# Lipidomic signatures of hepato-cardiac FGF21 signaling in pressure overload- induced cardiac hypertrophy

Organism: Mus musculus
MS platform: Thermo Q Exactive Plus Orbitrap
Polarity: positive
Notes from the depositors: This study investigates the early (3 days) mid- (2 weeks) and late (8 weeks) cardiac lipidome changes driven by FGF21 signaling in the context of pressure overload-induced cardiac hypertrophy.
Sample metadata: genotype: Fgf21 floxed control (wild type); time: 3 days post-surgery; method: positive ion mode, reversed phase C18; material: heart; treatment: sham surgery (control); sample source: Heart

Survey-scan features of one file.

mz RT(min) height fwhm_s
1108.0094 17.20 8.2e4 5
974.9116 17.21 1.0e6 5
1127.0627 17.21 3.8e5 4
645.6184 17.21 1.3e5 4
979.8670 17.21 7.6e4 4
1000.9271 17.23 8.8e5 7
918.8855 17.23 6.6e5 7
948.8961 17.23 5.4e5 5
970.9164 17.23 4.0e5 5
619.6029 17.23 3.2e5 4
960.9328 17.23 3.1e5 6
1012.9634 17.23 1.6e5 4
1002.9788 17.23 1.5e5 6
923.8410 17.23 8.5e4 4
944.9012 17.24 7.8e5 5
892.8699 17.24 7.2e5 4
986.9486 17.24 3.2e5 5
934.9173 17.24 2.9e5 4
922.8803 17.24 2.4e5 7
1028.9946 17.24 1.6e5 4
976.9631 17.24 1.6e5 4
593.5873 17.26 2.5e5 4
1085.0212 17.28 5.0e5 8
1056.9904 17.29 8.2e5 7
1040.9583 17.29 4.9e5 5
1099.0369 17.29 4.7e5 6
1083.0064 17.29 2.0e5 4
1019.8983 17.29 1.5e5 6
1055.9721 17.29 9.3e4 10
1125.0523 17.29 8.7e4 6
1030.9747 17.32 9.2e5 5
1073.0209 17.32 5.4e5 5
994.9166 17.32 2.1e5 5
993.8826 17.32 1.9e5 5
962.9117 17.33 1.2e6 4
1004.9592 17.33 4.5e5 4
1047.0053 17.33 3.2e5 4
936.8961 17.35 4.3e5 5
862.8591 17.35 3.5e5 6
978.9433 17.35 1.9e5 4
1022.9484 17.35 1.7e5 4
1066.9729 17.35 1.0e5 13
996.9330 17.38 2.0e5 4
888.8751 17.39 1.2e5 6
1002.9433 17.41 4.4e5 7
946.9169 17.42 4.4e5 6
1028.9589 17.42 2.6e5 8
976.9277 17.42 2.5e5 5
988.9643 17.42 1.8e5 6
998.9470 17.42 1.3e5 5
1016.9935 17.42 1.3e5 4
1031.0104 17.42 9.7e4 5
1107.0065 17.42 7.8e4 5
950.9119 17.44 1.5e5 7
647.6342 17.44 1.4e5 4
1014.9800 17.44 1.1e5 4
187.0613 17.44 7.2e4 92
920.9012 17.46 4.2e5 4
972.9324 17.46 3.1e5 6
676.6719 17.46 7.6e4 125
1042.9740 17.48 6.8e5 6
1085.0221 17.48 2.4e5 7
1113.0528 17.48 1.7e5 7
474.3060 17.48 1.6e5 207
1127.0682 17.48 1.4e5 7
1210.1780 17.48 1.0e5 5
1224.1937 17.48 7.3e4 4
1016.9584 17.51 1.1e6 4
1059.0062 17.51 3.9e5 4
1101.0527 17.51 2.6e5 4
1087.0367 17.51 2.4e5 5
1068.9902 17.51 1.3e5 4
1236.1937 17.51 9.7e4 4
1250.2091 17.51 7.0e4 4
990.9428 17.54 4.9e5 4
1032.9906 17.54 2.0e5 4
1075.0364 17.54 1.3e5 3
1095.0056 17.55 2.2e5 3
964.9272 17.55 1.5e5 5
890.8902 17.56 6.9e5 4
1121.0215 17.57 7.4e4 4
1030.9742 17.60 2.2e5 5
1056.9902 17.61 1.0e5 5
1083.0055 17.61 8.2e4 3
974.9481 17.63 1.8e5 5
1109.0216 17.63 1.4e5 4
1004.9588 17.63 1.2e5 4
948.9320 17.66 1.8e5 4
1173.0525 17.66 1.5e5 5
1238.2090 17.66 1.1e5 5
1277.1661 17.67 5.4e5 5
1044.9891 17.69 6.2e5 5
390.2845 17.69 2.4e5 222
416.3003 17.69 2.3e5 219
474.3425 17.69 1.6e5 182
1087.0370 17.69 1.2e5 4
1147.0372 17.69 1.2e5 6
1129.0831 17.69 1.0e5 4
506.4204 17.69 8.1e4 96
452.3216 17.69 8.1e4 129
1097.0208 17.70 3.8e5 4
388.2689 17.70 3.6e5 211
446.3110 17.70 3.3e5 186
1018.9736 17.70 3.0e5 5
1071.0051 17.70 2.9e5 6
396.3316 17.70 2.6e5 333
420.2952 17.70 2.2e5 219
430.3160 17.70 1.8e5 209
1115.0676 17.70 1.6e5 4
518.3321 17.70 1.4e5 205
183.1015 17.70 1.4e5 177
332.2089 17.70 9.7e4 79
779.5932 17.70 9.7e4 9
532.3847 17.70 9.6e4 141
436.2909 17.70 8.9e4 126
442.3162 17.70 8.8e4 142
418.3160 17.70 8.8e4 152
336.2005 17.70 8.1e4 123
1141.0839 17.70 7.8e4 5
540.5353 17.70 7.8e4 115
665.4602 17.70 7.5e4 118
304.2115 17.72 8.4e4 133
1113.0512 17.72 7.3e4 9
1123.0369 17.74 9.1e5 4
1165.0851 17.74 2.8e5 4
1193.1149 17.74 2.4e5 4
1207.1308 17.74 2.2e5 4
1199.0690 17.76 1.7e5 3
1149.0527 17.76 1.2e5 8
1059.0057 17.78 8.7e4 4
1111.0373 17.79 1.5e5 3
1175.0677 17.81 1.0e5 12
1073.0212 17.88 1.6e5 5
1125.0527 17.89 1.0e6 4
1099.0368 17.89 3.8e5 5
1167.1006 17.89 3.0e5 4
1195.1289 17.89 2.6e5 5
1209.1463 17.89 1.9e5 4
372.2739 17.89 1.6e5 197
1047.0053 17.89 1.3e5 4
1141.0817 17.89 9.9e4 7
1183.1309 17.89 8.9e4 5
1151.0680 17.91 8.7e5 4
1201.0837 17.91 1.3e5 9
506.3689 17.91 8.4e4 120
548.3429 17.91 7.5e4 122
618.4216 17.91 7.4e4 82
490.3373 17.92 2.1e5 222
1177.0835 17.94 1.2e5 6
540.4473 17.95 1.1e5 147
1203.0973 17.96 1.0e5 5
1139.0681 17.97 1.5e5 4
1113.0525 17.97 7.9e4 3
1291.1825 17.99 4.8e5 3
1153.0842 18.05 7.6e5 4
1195.1319 18.05 2.8e5 4
1237.1773 18.05 1.6e5 4
1101.0528 18.05 1.3e5 3
1127.0685 18.06 3.4e5 4
1223.1613 18.06 1.8e5 4
1169.1158 18.06 1.4e5 5
1211.1615 18.06 9.7e4 3
1179.0995 18.08 2.8e5 3
325.2011 18.08 7.2e4 71
318.2271 18.09 7.2e4 128
1399.3127 18.10 3.2e5 3
366.2480 18.19 1.7e5 186
1181.1157 18.21 4.0e5 4
1155.1000 18.21 2.8e5 5
1223.1631 18.21 1.3e5 4
1129.0843 18.21 1.2e5 4
1197.1476 18.21 1.0e5 4
1251.1934 18.21 9.1e4 4
378.2481 18.24 1.6e5 236
408.2534 18.27 8.1e4 86
219.1378 18.27 7.7e4 130
209.1172 18.29 7.4e4 127
320.2064 18.30 1.5e5 178
723.5308 18.30 1.4e5 157
430.3889 18.30 9.5e4 137
1183.1312 18.35 1.9e5 5
1209.1466 18.35 1.5e5 4
600.4686 18.35 9.2e4 124
236.1643 18.35 7.6e4 136
658.5106 18.38 8.1e4 124
253.1432 18.38 7.7e4 122
487.3590 18.39 8.7e4 126
430.2798 18.41 1.5e5 207
584.4736 18.41 8.7e4 149
165.0909 18.42 8.8e4 144
256.2632 18.44 7.4e4 135
362.2530 18.45 2.3e5 219
544.3848 18.45 7.3e4 94
543.4556 18.46 9.8e4 114
466.4103 18.46 7.6e4 114
402.2847 18.47 2.8e5 222
1211.1620 18.47 1.0e5 4
705.5187 18.47 7.3e4 112
450.3575 18.50 1.2e5 136
422.3837 18.50 7.6e4 115
318.3151 18.53 1.9e5 287
704.5156 18.53 1.8e5 200
504.3530 18.53 1.8e5 209
168.1018 18.53 1.4e5 176
290.1594 18.53 1.3e5 170
786.7005 18.53 8.7e4 135
486.3430 18.55 1.2e5 166
478.3375 18.55 9.3e4 152
388.3055 18.55 7.5e4 122
458.3409 18.56 8.7e4 73
517.3357 18.56 8.1e4 122
400.3055 18.57 8.8e4 139
752.5654 18.58 2.9e5 222
573.4404 18.58 1.1e5 137
530.4432 18.60 1.5e5 105
329.2473 18.60 1.3e5 110
518.3689 18.60 1.2e5 165
237.1483 18.60 8.8e4 141
560.3792 18.64 9.2e4 137
386.2898 18.65 1.2e5 166
529.4143 18.65 1.0e5 137
530.3690 18.65 9.8e4 137
418.2434 18.65 8.0e4 121
520.3120 18.65 7.4e4 70
419.2832 18.65 7.3e4 127
764.5745 18.66 1.6e6 156
515.4243 18.66 8.8e5 123
424.4873 18.66 6.4e5 222
460.3267 18.66 2.1e5 206
526.2931 18.66 1.3e5 5
346.2583 18.66 1.1e5 140
479.3925 18.66 9.3e4 132
428.3369 18.66 7.8e4 119
234.1487 18.66 7.8e4 126
455.3876 18.66 7.5e4 81
472.2907 18.66 7.2e4 107
473.3771 18.68 2.9e5 109
315.2310 18.68 1.8e5 112
556.4422 18.68 1.1e5 161
678.4791 18.68 8.8e4 135
400.2690 18.69 1.6e5 197
404.3003 18.69 1.5e5 197
792.5699 18.69 8.1e4 111
255.1588 18.69 7.8e4 121
487.3928 18.71 7.4e5 124
529.4399 18.71 4.1e5 121
440.3579 18.71 3.4e5 315
476.3216 18.71 2.2e5 235
526.4315 18.71 1.8e5 212
167.1066 18.71 9.2e4 135
578.3900 18.71 9.1e4 122
590.3902 18.71 7.3e4 120
160.0863 18.71 7.3e4 72
250.1435 18.71 7.1e4 124
751.5623 18.72 1.2e6 170
501.4085 18.72 1.1e6 123
765.5778 18.72 8.1e5 172
516.3321 18.72 2.4e5 183
647.4588 18.72 2.3e5 152
546.4002 18.72 1.7e5 197
512.4159 18.72 1.2e5 181
617.4666 18.72 1.0e5 137
576.3744 18.72 9.9e4 139
244.1905 18.72 8.9e4 125
378.2120 18.72 8.9e4 129
388.2328 18.72 8.5e4 133
188.0536 18.72 7.0e4 69
238.2123 18.74 2.4e5 125
358.2586 18.74 1.9e5 169
197.1172 18.75 7.5e4 126
528.4108 18.76 3.6e5 202
488.3580 18.76 1.2e5 166
472.3563 18.76 1.0e5 71
459.3614 18.76 9.2e4 74
226.1799 18.78 1.9e5 192
634.4528 18.78 1.2e5 137
546.3637 18.78 1.1e5 152
384.2742 18.78 9.8e4 139
392.2870 18.78 9.8e4 146
227.2004 18.78 7.8e4 124
441.3719 18.78 7.3e4 83
348.2376 18.79 1.8e5 219
614.4842 18.79 1.2e5 152
648.4619 18.79 9.3e4 110
458.4203 18.79 8.9e4 132
699.5959 18.79 7.2e4 88
516.4276 18.81 2.9e5 123
252.2279 18.81 2.5e5 116
444.2954 18.81 1.8e5 211
341.3044 18.81 1.3e5 152
446.3476 18.81 8.2e4 116
500.3711 18.82 1.9e5 224
226.2124 18.82 1.8e5 113
266.2436 18.82 1.4e5 103
432.2380 18.82 9.8e4 135
263.0812 18.82 9.7e4 47
501.3995 18.82 8.9e4 107
155.1065 18.82 8.6e4 130
171.1014 18.82 7.9e4 129
338.3410 18.83 4.6e5 93
432.2953 18.83 3.3e5 211
660.4895 18.83 2.4e5 200
492.4047 18.83 1.3e5 151
416.2147 18.83 9.1e4 135
562.3587 18.83 8.9e4 137
572.4370 18.85 3.6e5 224
486.3555 18.85 3.4e5 187
348.2012 18.85 7.4e4 113
431.3210 18.85 7.3e4 45
484.3843 18.86 3.8e5 239
748.5422 18.86 1.4e5 167
500.3588 18.86 7.4e4 119
604.4059 18.86 7.1e4 119
211.1934 18.88 1.3e6 126
334.1847 18.88 1.0e5 149
267.1588 18.88 9.8e4 141
371.1009 18.88 9.8e4 12
181.1222 18.88 9.2e4 137
447.3144 18.88 7.9e4 123
235.1691 18.88 7.7e4 120
350.2532 18.88 7.2e4 87
239.2246 18.89 5.8e5 113
478.3891 18.89 2.9e5 158
502.3737 18.89 1.5e5 195
590.4264 18.89 1.4e5 166
445.1200 18.89 1.2e5 12
516.3530 18.89 1.1e5 161
195.1855 18.89 9.9e4 146
536.3433 18.89 7.2e4 110
500.3221 18.91 8.4e4 141
476.2854 18.91 7.7e4 123
522.3639 18.91 7.6e4 133
225.2090 18.93 1.4e6 123
213.1904 18.93 4.5e5 119
616.4632 18.93 3.1e5 224
448.3266 18.93 1.7e5 228
532.3483 18.93 1.1e5 151
389.2726 18.93 7.9e4 122
491.3408 18.93 7.3e4 13
227.2060 18.94 4.7e5 123
212.1968 18.94 1.7e5 114
182.1903 18.94 1.0e5 158
396.4561 18.94 9.5e4 137
661.4928 18.94 8.6e4 123
368.4245 18.95 7.1e5 226
229.2273 18.95 2.9e5 10
230.2476 18.95 2.7e5 232
286.3100 18.95 2.6e5 226
258.2788 18.95 2.1e5 222
443.3050 18.95 1.6e5 10
429.2893 18.95 1.6e5 16
272.2580 18.95 1.1e5 154
415.2735 18.95 1.0e5 14
245.1646 18.95 8.9e4 146
213.1596 18.95 8.8e4 123
298.2221 18.95 8.7e4 113
346.3100 18.97 1.0e6 4
473.2645 18.97 5.0e5 4
374.3412 18.97 4.8e5 4
348.3256 18.97 3.4e5 6
298.3465 18.97 2.4e5 5
326.3783 18.97 2.1e5 7
270.3151 18.97 2.1e5 224
550.6286 18.97 1.7e5 169
376.3568 18.97 1.6e5 4
169.1334 18.97 1.2e5 139
157.1699 18.97 1.1e5 8
185.1648 18.97 1.1e5 62
343.2950 18.97 1.0e5 4
300.3258 18.97 9.7e4 4
246.2425 18.97 9.6e4 145
342.2479 18.97 8.6e4 8
276.2683 18.97 8.5e4 4
514.5346 18.98 9.3e5 6
486.5031 18.98 8.9e5 5
458.4717 18.98 6.1e5 6
242.2839 18.98 3.7e5 75
542.5661 18.98 2.8e5 10
228.1048 18.98 2.6e5 68
180.1018 18.98 2.6e5 8
176.1281 18.98 2.5e5 11
176.1393 18.98 2.3e5 4
228.2684 18.98 2.2e5 5
256.2996 18.98 1.4e5 6
251.1963 18.98 1.4e5 6
166.0862 18.98 8.4e4 122
243.0192 18.98 8.2e4 12
284.3308 19.00 3.5e5 7
273.2283 19.00 2.9e5 6
365.1049 19.00 1.4e5 6
261.1307 19.00 1.2e5 25
312.3619 19.00 1.1e5 5
279.2918 19.00 8.6e4 5
277.9099 19.00 8.3e4 6
202.1919 19.03 1.3e6 6
231.2179 19.03 1.2e6 5
261.2284 19.03 9.3e5 5
305.1480 19.03 5.7e5 10
210.1965 19.03 3.0e5 17
213.2073 19.03 2.5e5 5
